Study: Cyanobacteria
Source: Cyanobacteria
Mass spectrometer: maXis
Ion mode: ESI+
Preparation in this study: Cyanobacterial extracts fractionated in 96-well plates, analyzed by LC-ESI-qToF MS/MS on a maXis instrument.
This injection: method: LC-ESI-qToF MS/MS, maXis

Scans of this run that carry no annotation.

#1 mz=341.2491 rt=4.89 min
105.033 16
106.037 17
112.992 19
137.099 28
143.081 15
145.105 20
155.127 16
171.121 17
235.954 17
248.137 21
257.088 17
274.133 18
277.188 22
285.084 16
293.213 20
303.236 34
323.196 100
324.196 21

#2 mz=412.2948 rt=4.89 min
155.103 5
161.092 5
167.086 5
227.049 5
256.017 5
271.103 5
287.185 5
303.099 5
314.178 5
331.150 5
333.087 6
333.203 100
334.205 28
336.221 5
337.317 5
349.171 5
369.212 6
374.225 5

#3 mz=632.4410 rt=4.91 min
134.982 54
158.960 59
177.037 92
246.146 55
258.110 60
295.117 59
323.123 70
328.154 56
349.167 63
369.185 68
370.011 61
499.203 59
514.237 56
519.173 67
550.320 66
579.331 56
629.355 100
630.444 60

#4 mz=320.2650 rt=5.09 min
119.086 86
135.081 70
149.092 65
153.025 100
162.975 92
184.093 68
192.918 71
217.052 76
222.003 83
227.106 84
236.156 62
258.042 70
258.205 67
273.191 65
275.200 87
277.216 62
301.212 94
317.226 76

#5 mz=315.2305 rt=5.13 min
135.125 5
147.111 5
149.059 7
170.793 5
173.128 5
194.161 6
205.843 5
214.035 6
214.912 5
230.870 5
243.090 5
253.225 5
279.229 7
295.107 5
296.216 5
299.196 5
304.872 6
313.234 100

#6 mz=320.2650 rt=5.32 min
61.886 8
63.003 8
135.116 8
162.973 7
190.128 7
196.068 9
204.139 7
242.288 16
243.143 7
260.935 8
273.149 9
280.223 7
289.202 7
301.214 100
302.216 38
303.219 10
318.200 17
318.231 7

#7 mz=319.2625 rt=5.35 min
76.986 2
97.064 2
147.986 2
158.073 2
178.134 3
201.091 3
229.126 2
242.283 4
292.130 2
294.062 3
296.137 2
299.200 2
301.213 100
302.154 3
302.218 23
303.217 3
316.193 2
317.199 6

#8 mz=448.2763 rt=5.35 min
117.992 4
150.109 4
164.113 4
168.039 5
168.819 4
212.082 4
221.033 49
222.038 6
223.031 22
250.176 100
250.223 4
251.182 19
295.131 4
317.176 6
318.203 4
327.733 4
369.284 4
446.220 5

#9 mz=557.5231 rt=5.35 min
80.981 28
117.069 27
119.083 34
146.099 28
147.118 37
174.035 29
175.145 28
245.225 32
293.243 28
317.242 37
331.266 41
388.352 28
415.352 36
521.432 100
522.438 50
539.445 62
540.452 51
541.443 29

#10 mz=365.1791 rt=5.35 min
151.023 15
169.104 18
196.068 14
219.092 14
245.074 14
252.166 14
304.198 13
320.218 20
326.153 17
328.670 14
335.187 25
337.251 14
344.139 20
346.172 17
347.147 17
362.235 14
363.210 28
363.254 100

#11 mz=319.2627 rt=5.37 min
115.027 3
241.256 2
269.062 2
283.165 2
301.212 100
302.215 23
303.214 7
316.192 4
316.666 2
317.198 13

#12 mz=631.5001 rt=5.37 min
225.056 7
317.177 100
318.181 19
333.192 8
335.188 73
336.192 15
337.117 8
337.173 50
339.185 9
341.209 9
353.196 13
354.200 12
365.132 9
595.401 26
596.409 18
613.413 26
614.411 12
629.288 8

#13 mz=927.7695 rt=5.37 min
317.178 72
318.180 10
331.158 17
332.158 12
335.187 61
336.193 19
337.176 32
338.181 11
341.204 11
349.166 11
350.168 10
353.197 23
596.402 9
627.395 21
628.392 12
631.421 100
632.427 29
633.422 12

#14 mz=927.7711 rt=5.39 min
317.178 80
318.180 15
335.189 42
336.195 11
337.179 6
339.183 5
341.202 10
349.166 5
353.198 16
595.404 7
613.405 7
614.437 6
627.393 7
629.407 5
631.422 100
632.425 35
633.430 13
635.419 5

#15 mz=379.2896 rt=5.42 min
133.035 19
182.097 19
229.159 19
250.119 20
257.120 18
263.125 28
279.194 50
295.154 30
303.189 19
314.157 19
317.180 68
318.179 72
330.170 20
335.184 100
336.192 20
341.162 26
353.203 40
354.202 35

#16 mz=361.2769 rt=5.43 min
44.916 19
105.030 31
126.101 19
157.106 19
163.073 100
205.041 19
226.947 19
246.131 21
277.212 19
306.162 20
309.224 19
329.186 18
341.149 19
343.017 19
347.221 20
359.189 19
359.216 87
359.260 19

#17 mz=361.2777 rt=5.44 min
105.031 78
123.082 50
125.967 42
147.077 45
163.076 100
164.084 60
193.100 55
195.063 52
261.941 41
279.151 43
279.190 87
281.253 45
293.141 54
312.128 42
323.159 42
332.339 43
359.188 42
359.213 73

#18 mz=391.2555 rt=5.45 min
149.025 48
199.089 56
213.173 52
263.139 56
265.172 51
266.129 49
279.184 61
289.283 49
297.831 58
311.137 52
315.190 62
333.151 100
352.164 48
360.193 53
381.402 50
385.838 51
389.159 48
389.189 52

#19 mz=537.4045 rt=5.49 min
121.105 48
193.067 35
205.155 37
211.057 31
223.128 34
235.103 33
259.101 35
275.112 35
279.192 100
280.193 32
301.185 33
317.186 32
364.108 33
458.979 32
466.256 37
497.257 31
522.205 34
534.264 47

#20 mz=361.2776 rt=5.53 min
119.088 18
131.093 21
137.098 18
139.072 17
152.150 16
159.073 18
161.130 18
177.099 17
191.051 19
198.135 16
228.087 20
228.154 19
282.151 17
299.106 17
341.180 17
359.153 19
359.183 23
359.220 100

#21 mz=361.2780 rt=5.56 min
100.071 16
129.026 14
133.062 14
147.079 13
155.073 14
173.092 15
185.133 19
195.136 15
201.887 13
227.145 15
231.100 14
248.814 17
256.096 14
268.087 14
303.026 17
316.188 15
344.692 15
359.218 100

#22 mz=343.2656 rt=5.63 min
121.081 13
133.097 12
146.095 12
151.096 12
178.155 13
185.031 12
189.169 17
190.155 12
205.161 13
233.080 14
237.077 12
292.153 12
298.257 22
299.268 15
303.230 32
325.215 100
326.222 39
341.178 13

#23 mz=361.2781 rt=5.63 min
149.155 5
163.114 5
171.058 5
185.134 5
193.054 5
194.050 6
205.064 6
215.139 5
242.972 5
284.124 6
287.090 5
294.211 5
297.178 5
310.706 5
331.186 8
341.178 10
342.182 5
359.218 100

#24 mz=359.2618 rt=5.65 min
110.976 17
130.129 16
142.993 16
147.009 16
155.108 17
161.100 19
162.975 19
179.033 19
200.011 20
202.160 19
216.839 16
225.020 18
275.200 21
279.187 24
283.204 19
295.989 19
341.181 100
357.154 22

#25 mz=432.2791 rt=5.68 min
147.118 58
206.102 65
215.098 54
221.049 56
233.081 60
293.154 53
309.084 52
320.228 58
333.144 52
349.196 80
353.995 53
357.147 100
361.164 58
365.208 87
366.215 56
396.900 54
411.173 53
415.174 60

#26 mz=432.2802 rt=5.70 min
107.899 67
135.053 79
231.145 100
235.945 69
236.829 85
287.991 69
309.176 78
314.908 94
335.666 75
356.798 67
356.922 72
365.137 87
365.205 72
366.201 79
366.250 76
402.203 73
411.246 87
416.273 73

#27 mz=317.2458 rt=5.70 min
56.975 7
97.078 9
97.100 7
107.906 8
188.053 7
210.896 6
216.145 8
229.141 8
244.868 7
253.209 8
261.095 6
273.216 7
296.346 7
298.123 7
299.175 7
301.213 6
315.103 12
315.193 100

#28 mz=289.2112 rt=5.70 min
135.081 100
161.098 68
163.076 59
207.081 58
225.098 59
228.978 61
231.915 56
239.051 58
245.176 68
249.106 65
250.068 77
253.098 53
253.209 53
265.153 76
273.185 53
286.308 73
287.073 86
287.312 73

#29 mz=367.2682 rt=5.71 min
119.090 3
157.037 4
161.125 3
171.016 5
179.057 4
193.056 3
201.141 4
201.164 4
221.085 4
268.270 4
279.959 3
289.176 5
349.212 9
350.215 4
352.196 4
365.136 100
365.205 10
365.269 4

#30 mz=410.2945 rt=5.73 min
119.084 10
129.070 7
147.079 12
148.082 6
165.043 6
182.074 24
183.056 83
184.068 12
185.051 23
198.071 8
200.083 20
202.075 6
296.145 8
351.178 8
378.220 100
379.221 41
380.215 52
381.218 10

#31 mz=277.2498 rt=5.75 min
91.064 20
93.068 19
95.090 26
99.078 20
114.899 21
121.100 36
135.118 44
149.130 28
151.112 21
164.020 20
167.106 28
175.110 20
179.143 100
180.144 53
192.934 21
195.091 26
207.181 22
275.118 21

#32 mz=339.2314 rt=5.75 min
99.084 18
105.032 33
151.116 20
157.116 20
163.075 100
207.063 18
222.154 18
255.933 18
259.194 19
273.179 43
275.204 30
277.136 18
277.222 23
309.727 18
333.171 20
337.105 38
337.192 19
337.231 23

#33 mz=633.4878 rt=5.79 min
137.098 7
310.130 7
316.860 9
317.208 25
337.162 7
339.187 100
340.194 8
341.196 9
343.178 9
343.230 7
364.237 7
365.133 28
366.141 13
559.334 7
613.350 7
613.395 7
630.380 7
631.472 9

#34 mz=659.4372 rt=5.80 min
317.206 11
318.209 2
365.135 100
366.138 22
367.142 6

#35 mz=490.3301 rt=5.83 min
160.131 58
179.142 58
187.088 58
283.068 58
323.219 62
333.168 100
338.036 59
340.188 64
355.235 61
358.148 88
365.149 65
366.207 68
367.137 58
377.196 65
406.187 61
432.234 57
471.345 96
488.246 67

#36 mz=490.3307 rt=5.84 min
105.002 51
124.993 44
161.057 56
163.086 45
171.081 48
179.103 51
201.890 44
223.179 59
312.159 62
330.186 46
333.170 54
334.176 51
365.143 100
402.170 45
413.269 63
422.205 52
455.287 46
487.172 52

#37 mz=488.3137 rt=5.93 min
129.983 47
259.133 79
277.212 76
292.204 47
365.012 52
365.149 100
401.160 60
406.235 66
419.164 46
421.237 49
422.226 59
423.241 74
427.291 72
436.365 52
437.255 50
439.267 64
453.750 49
485.399 46

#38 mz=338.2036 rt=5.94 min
98.106 67
111.079 59
159.110 53
161.132 52
184.017 52
201.022 59
224.030 61
225.070 70
245.110 80
252.171 53
269.140 56
295.195 63
299.171 52
305.234 62
317.055 78
320.206 57
321.843 68
334.173 100

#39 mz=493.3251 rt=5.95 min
117.072 9
172.090 10
229.119 9
246.109 11
249.146 9
285.722 10
333.180 10
336.202 10
351.184 10
352.188 13
365.141 10
366.141 10
370.087 11
370.178 11
440.248 11
463.275 9
490.261 100
491.258 99

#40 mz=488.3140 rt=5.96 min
163.070 44
180.992 41
181.123 49
224.757 41
235.122 48
249.096 49
308.139 40
340.192 42
365.140 53
396.012 40
406.235 100
407.236 59
408.992 46
422.229 96
438.256 59
452.290 48
460.227 50
485.797 78

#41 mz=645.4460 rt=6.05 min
195.038 13
203.138 12
257.199 13
326.310 14
345.236 17
346.178 17
379.245 16
401.221 12
403.233 19
435.165 23
436.169 20
447.222 32
447.253 12
528.316 16
529.264 15
556.315 100
557.327 31
628.779 13

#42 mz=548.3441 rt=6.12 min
95.080 27
143.078 27
156.072 24
172.113 29
241.076 44
241.104 26
254.074 24
271.056 26
294.110 27
364.187 33
380.231 24
407.246 29
423.229 38
488.252 100
489.256 41
490.246 43
491.261 53
511.594 29

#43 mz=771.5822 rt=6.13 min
135.004 62
226.943 100
255.067 75
266.180 69
285.237 89
290.169 68
310.119 66
361.163 63
365.145 65
427.171 82
440.949 75
446.264 97
476.191 72
481.268 71
548.863 62
655.184 71
685.433 69
768.411 98

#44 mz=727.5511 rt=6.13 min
99.044 95
163.076 69
229.116 69
249.108 74
250.168 70
286.243 70
317.208 100
318.207 70
330.851 82
343.226 89
401.200 84
433.301 72
455.314 85
499.263 75
524.768 79
592.765 72
629.732 77
657.407 74

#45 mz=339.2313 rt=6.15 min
107.086 22
115.074 17
132.979 17
157.101 20
177.123 18
227.099 20
232.072 16
264.087 23
283.151 31
291.204 17
296.150 16
299.154 16
304.231 20
321.235 43
323.197 17
337.105 100
337.159 17
337.184 17

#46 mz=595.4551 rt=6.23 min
154.048 59
177.019 73
181.153 68
183.113 70
198.965 59
230.111 61
271.171 61
277.178 59
339.200 72
342.194 70
345.211 76
457.134 68
482.754 76
542.276 82
546.348 65
569.731 62
577.381 74
595.459 100

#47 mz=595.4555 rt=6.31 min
199.091 100
215.136 98
230.118 77
241.197 79
254.137 92
285.241 87
303.197 90
306.073 73
307.182 85
310.179 100
331.178 90
350.200 87
364.214 82
404.945 84
470.290 71
509.268 74
539.259 77
578.242 77

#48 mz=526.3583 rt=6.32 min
149.096 18
158.103 11
174.090 100
176.102 11
193.039 69
195.038 14
273.131 11
293.160 11
380.260 36
412.283 28
416.233 50
417.237 13
418.235 19
427.069 14
494.265 11
495.270 12
524.322 21
524.368 42

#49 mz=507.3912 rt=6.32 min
132.020 60
155.018 60
155.067 51
164.108 48
171.059 50
192.105 50
236.124 53
301.208 50
343.182 61
344.791 52
391.226 57
416.252 49
421.215 100
431.286 55
434.243 48
466.337 55
505.325 51
505.355 58

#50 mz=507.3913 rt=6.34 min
133.099 47
136.975 48
155.069 46
156.075 52
171.065 100
215.992 46
220.937 46
230.111 48
255.131 60
267.175 66
277.212 48
288.920 64
307.818 71
309.195 47
314.802 49
346.212 44
349.132 46
392.708 54

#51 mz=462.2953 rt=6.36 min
125.095 45
127.032 40
153.123 47
162.092 38
177.097 43
178.093 37
194.110 43
203.141 41
215.060 41
217.088 40
235.125 38
250.177 100
286.176 39
372.259 37
383.127 41
394.239 75
426.267 38
440.160 43

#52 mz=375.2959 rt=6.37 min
118.871 41
142.080 38
149.094 45
167.103 36
219.139 38
251.132 42
269.150 36
287.158 47
289.157 39
297.147 39
301.133 38
319.718 54
329.926 48
346.174 47
346.674 38
365.251 39
373.234 100
373.275 47

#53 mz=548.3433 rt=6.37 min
79.883 55
133.080 69
142.064 54
170.098 67
186.085 59
240.070 69
303.147 54
321.218 58
331.174 61
415.079 54
426.230 58
427.451 66
465.245 100
487.374 59
487.927 66
491.252 55
529.372 77
546.408 72

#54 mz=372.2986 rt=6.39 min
160.069 67
165.087 58
176.937 91
192.111 71
195.179 57
197.061 67
215.182 67
227.129 100
252.092 64
257.783 59
259.159 57
263.902 68
292.925 67
322.210 57
322.775 58
331.207 62
334.089 68
340.223 64

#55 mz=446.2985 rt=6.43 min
68.915 84
171.075 73
195.883 73
231.054 100
233.030 79
240.193 77
296.930 82
310.185 71
333.248 74
367.880 76
398.701 85
405.184 82
408.223 74
411.280 84
425.306 76
427.998 76
439.258 81
440.205 74

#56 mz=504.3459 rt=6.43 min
155.089 67
190.119 100
219.138 69
227.105 81
243.117 94
266.284 65
292.115 69
313.140 82
313.175 64
330.099 64
379.110 69
410.865 75
413.313 65
421.722 65
434.665 68
444.315 76
469.329 85
494.300 65

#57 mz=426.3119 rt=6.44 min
133.064 8
168.057 27
169.040 24
170.051 13
171.037 22
186.066 10
188.072 9
237.055 8
239.220 8
288.920 12
347.239 8
376.214 10
392.233 100
393.238 29
394.232 43
395.232 15
407.238 14
424.258 16

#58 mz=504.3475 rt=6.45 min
134.889 83
139.116 88
159.080 83
177.160 95
213.167 93
220.927 97
243.118 87
249.127 85
254.105 93
288.734 87
356.146 87
359.210 92
365.149 87
376.859 95
382.855 100
390.439 87
408.472 97
408.967 92

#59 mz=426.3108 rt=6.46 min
105.071 10
109.099 9
117.057 11
168.055 33
169.040 56
170.046 14
171.038 25
186.066 17
344.879 11
347.221 17
349.147 14
361.677 9
392.231 100
393.238 34
394.229 49
395.226 23
423.367 10
424.258 18

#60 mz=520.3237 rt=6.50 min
93.912 61
123.078 58
131.083 59
262.124 63
295.164 74
360.890 70
422.900 62
440.122 74
446.861 58
457.508 65
461.176 62
478.717 78
481.128 68
489.115 69
498.499 59
499.664 62
508.255 72
517.304 100

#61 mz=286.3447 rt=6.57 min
109.073 25
125.031 27
158.118 26
168.819 30
185.120 27
233.077 24
237.880 29
249.143 26
253.105 38
254.220 26
257.246 33
258.087 30
279.091 29
283.271 25
284.130 26
284.267 26
284.292 100
284.325 100

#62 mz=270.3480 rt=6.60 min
98.979 100
109.060 58
124.000 60
130.076 58
155.085 60
161.087 63
167.104 60
168.093 62
168.891 62
170.119 69
182.111 69
191.103 74
211.888 74
220.086 69
222.110 78
226.162 74
230.115 66
251.199 71

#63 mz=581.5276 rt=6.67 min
85.121 14
131.088 11
159.118 10
171.112 10
173.129 11
185.136 10
187.148 11
189.861 11
220.106 11
270.315 100
271.319 18
277.215 12
331.163 12
418.297 11
447.287 11
475.193 11
549.428 13
579.378 11

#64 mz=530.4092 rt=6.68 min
107.084 18
139.004 18
187.110 21
201.132 17
247.134 20
259.130 19
317.200 24
331.224 68
334.114 17
358.230 23
364.172 20
470.321 100
471.325 33
482.291 19
491.138 19
505.321 18
508.072 20
528.317 22

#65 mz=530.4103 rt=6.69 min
123.043 18
149.080 17
151.069 13
171.118 16
229.096 14
263.112 13
307.120 12
335.816 19
365.709 14
420.176 12
431.222 12
441.109 14
459.735 12
470.324 100
471.326 42
474.331 17
512.339 13
513.714 12

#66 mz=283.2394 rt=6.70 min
130.997 46
145.100 44
149.104 40
185.188 44
199.041 49
200.135 52
201.057 52
206.097 51
213.165 60
233.125 60
265.247 53
266.201 46
267.039 44
267.120 40
268.304 40
281.202 100
281.246 41
283.235 40

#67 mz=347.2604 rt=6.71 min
185.096 22
196.922 18
255.173 15
256.173 19
259.070 17
270.313 100
271.320 19
277.020 19
304.260 15
310.141 16
315.178 17
317.183 17
321.137 19
329.251 15
333.181 17
345.073 19

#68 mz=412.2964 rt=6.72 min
108.981 77
121.066 55
133.099 58
163.084 74
182.052 60
183.057 64
188.122 58
201.040 87
228.755 83
244.174 56
252.093 61
266.171 60
347.150 58
349.144 70
371.164 100
372.252 73
372.715 56
373.253 58

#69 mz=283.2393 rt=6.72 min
107.089 75
109.104 79
138.035 72
140.982 82
143.074 81
163.145 82
177.113 81
191.172 75
197.019 68
209.125 61
217.123 61
219.181 74
257.234 63
261.903 74
265.201 61
268.302 61
273.037 100
281.136 84

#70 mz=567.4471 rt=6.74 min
138.133 23
191.111 26
204.096 22
213.165 26
242.132 24
248.130 28
262.112 26
297.144 27
299.168 25
323.083 22
335.200 26
343.234 32
354.650 29
415.247 22
452.277 100
453.277 27
494.281 50
565.372 94

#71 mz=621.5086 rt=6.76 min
56.010 51
144.975 52
201.025 57
213.074 52
219.062 53
239.097 57
286.059 64
299.125 51
316.188 82
329.160 52
347.213 100
384.939 56
385.243 51
388.206 67
448.171 56
523.603 51
617.389 51
619.433 76

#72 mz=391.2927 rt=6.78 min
97.029 38
129.123 38
143.086 49
196.162 37
201.054 40
201.124 41
237.146 43
271.247 43
292.201 44
315.233 38
333.171 50
343.702 39
347.186 69
353.196 50
373.702 39
388.198 44
389.179 55
389.270 100

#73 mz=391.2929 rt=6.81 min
149.021 23
173.133 19
199.114 18
267.963 18
281.079 20
284.244 18
289.956 18
291.123 19
309.160 20
309.903 20
314.181 22
315.155 22
318.179 18
319.132 20
322.086 26
351.714 20
353.227 23
389.263 100

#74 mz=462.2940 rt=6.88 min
115.953 48
123.118 62
150.051 54
164.107 48
177.089 80
245.027 47
245.117 51
248.180 60
273.240 54
278.177 47
298.129 47
325.172 51
377.173 51
394.228 89
396.257 47
432.466 61
441.359 52
460.221 100
